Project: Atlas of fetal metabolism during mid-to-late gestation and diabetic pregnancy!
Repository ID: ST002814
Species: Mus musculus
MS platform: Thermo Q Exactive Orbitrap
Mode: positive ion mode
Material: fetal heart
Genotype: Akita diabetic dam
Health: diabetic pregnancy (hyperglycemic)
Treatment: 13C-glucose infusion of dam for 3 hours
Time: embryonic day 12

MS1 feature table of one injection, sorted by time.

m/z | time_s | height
445.2213 | 245 | 3.1e4
255.1340 | 245 | 3.0e4
137.1231 | 245 | 3.0e4
126.0661 | 245 | 1.8e4
288.1431 | 245 | 1.5e4
352.1227 | 245 | 1.5e4
297.1694 | 248 | 9.2e4
280.1430 | 248 | 8.0e4
384.2022 | 248 | 7.5e4
168.0943 | 248 | 6.5e4
333.1315 | 248 | 4.7e4
139.0976 | 248 | 4.2e4
383.2042 | 248 | 2.5e4
164.0371 | 248 | 2.5e4
312.1813 | 248 | 2.2e4
252.0477 | 248 | 1.9e4
180.0685 | 248 | 1.7e4
159.0624 | 251 | 2.5e5
303.1209 | 251 | 2.0e5
101.0599 | 251 | 1.4e5
302.1241 | 251 | 1.1e5
514.2083 | 251 | 3.9e4
83.0496 | 251 | 3.8e4
319.0949 | 251 | 3.2e4
447.1804 | 251 | 2.8e4
263.1286 | 251 | 2.2e4
259.0951 | 251 | 2.1e4
212.1485 | 251 | 1.9e4
222.1694 | 251 | 1.7e4
137.0969 | 255 | 3.9e4
237.1133 | 255 | 2.3e4
117.1022 | 255 | 2.3e4
439.1582 | 255 | 1.7e4
299.1622 | 258 | 1.2e5
368.2073 | 258 | 8.4e4
254.1396 | 258 | 7.9e4
224.1486 | 258 | 7.4e4
254.1589 | 258 | 5.9e4
137.0992 | 258 | 5.1e4
224.1136 | 258 | 3.9e4
326.2061 | 258 | 3.9e4
369.3462 | 258 | 3.1e4
370.1144 | 258 | 3.0e4
188.1641 | 258 | 2.0e4
89.0601 | 258 | 1.6e4
132.0845 | 261 | 2.3e5
159.0274 | 261 | 2.2e5
88.0670 | 261 | 1.3e5
200.2370 | 261 | 9.6e4
175.0012 | 261 | 8.6e4
235.0798 | 261 | 7.9e4
384.0665 | 261 | 6.5e4
129.1022 | 261 | 6.4e4
595.1539 | 261 | 3.1e4
176.0655 | 261 | 2.9e4
364.0906 | 261 | 2.8e4
295.0652 | 261 | 2.7e4
446.1659 | 261 | 2.3e4
251.0537 | 261 | 2.3e4
387.1522 | 261 | 1.8e4
480.1605 | 261 | 1.7e4
144.0827 | 261 | 1.2e4
268.1746 | 265 | 2.0e5
298.1849 | 265 | 2.0e5
132.0976 | 265 | 1.5e5
132.0807 | 265 | 6.7e4
204.1651 | 265 | 5.1e4
221.0914 | 265 | 4.7e4
231.1074 | 265 | 3.6e4
132.1130 | 265 | 3.5e4
138.0426 | 265 | 2.6e4
174.0545 | 265 | 2.5e4
442.2437 | 265 | 2.3e4
438.1954 | 265 | 2.2e4
201.1229 | 265 | 1.7e4
257.0527 | 265 | 1.7e4
231.0734 | 268 | 2.6e5
132.1192 | 268 | 2.4e5
412.2333 | 268 | 2.3e5
192.0650 | 268 | 2.0e5
204.0447 | 268 | 1.9e5
132.0608 | 268 | 1.8e5
241.0788 | 268 | 1.2e5
204.0828 | 268 | 1.0e5
420.1785 | 268 | 1.0e5
205.1190 | 268 | 1.0e5
212.1303 | 268 | 7.8e4
411.2370 | 268 | 6.1e4
136.0754 | 268 | 5.7e4
134.1084 | 268 | 5.1e4
161.0917 | 268 | 3.6e4
345.1294 | 268 | 3.3e4
350.1433 | 268 | 3.1e4
307.1500 | 268 | 2.9e4
210.0891 | 268 | 1.7e4
215.2113 | 268 | 1.6e4
144.1207 | 268 | 1.4e4
132.0965 | 271 | 1.8e5
204.1354 | 271 | 1.4e5
132.1058 | 271 | 1.2e5
